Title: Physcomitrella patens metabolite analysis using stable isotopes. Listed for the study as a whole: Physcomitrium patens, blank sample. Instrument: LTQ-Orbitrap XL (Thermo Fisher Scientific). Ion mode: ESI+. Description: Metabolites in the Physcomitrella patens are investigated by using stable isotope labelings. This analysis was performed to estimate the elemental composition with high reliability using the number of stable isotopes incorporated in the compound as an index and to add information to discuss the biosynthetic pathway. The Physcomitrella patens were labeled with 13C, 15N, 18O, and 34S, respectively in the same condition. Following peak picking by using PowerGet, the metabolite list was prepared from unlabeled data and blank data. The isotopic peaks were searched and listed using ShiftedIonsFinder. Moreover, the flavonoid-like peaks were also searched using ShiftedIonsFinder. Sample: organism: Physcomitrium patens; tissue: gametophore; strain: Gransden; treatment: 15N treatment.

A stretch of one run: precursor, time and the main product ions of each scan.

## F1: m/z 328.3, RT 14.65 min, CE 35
strong (>30%): 269.2 268.2 212.3
medium (5-30%): 267.5 240.3 213.3
weak (<5%): 211.2

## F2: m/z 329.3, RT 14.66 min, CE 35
strong (>30%): 269.2 213.2
medium (5-30%): 270.2 268.3 241.3 212.3

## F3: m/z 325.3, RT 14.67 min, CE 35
strong (>30%): 266.2 210.2
medium (5-30%): 238.3

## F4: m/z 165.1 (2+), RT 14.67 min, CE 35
strong (>30%): 269.3 255.2 227.2 60.0 59.0
medium (5-30%): 270.3 256.3 254.3 226.1 61.2

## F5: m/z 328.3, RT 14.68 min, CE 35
strong (>30%): 269.2 268.2 212.2
medium (5-30%): 240.3 213.2

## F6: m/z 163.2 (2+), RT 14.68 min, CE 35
strong (>30%): 266.3 252.3 224.2 59.0 58.0
medium (5-30%): 267.3 253.4 182.2 107.1 60.1

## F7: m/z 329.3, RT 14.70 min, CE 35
strong (>30%): 269.2 213.2
medium (5-30%): 270.3 268.2 241.3 212.3

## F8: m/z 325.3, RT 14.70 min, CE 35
strong (>30%): 266.2 210.2
medium (5-30%): 238.3
weak (<5%): 195.1

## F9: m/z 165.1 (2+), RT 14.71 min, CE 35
strong (>30%): 269.3 255.2 227.2 60.1 59.1
medium (5-30%): 270.3 268.4 254.2 226.2 61.1

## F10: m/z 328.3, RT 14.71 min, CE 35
strong (>30%): 269.2 268.2 212.1
medium (5-30%): 267.6 240.3 213.3
weak (<5%): 241.3

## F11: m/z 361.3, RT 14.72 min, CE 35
strong (>30%): 301.2 231.2
medium (5-30%): 273.4

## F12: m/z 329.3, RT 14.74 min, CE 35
strong (>30%): 269.2 268.4 213.2
medium (5-30%): 270.4 241.3 212.2
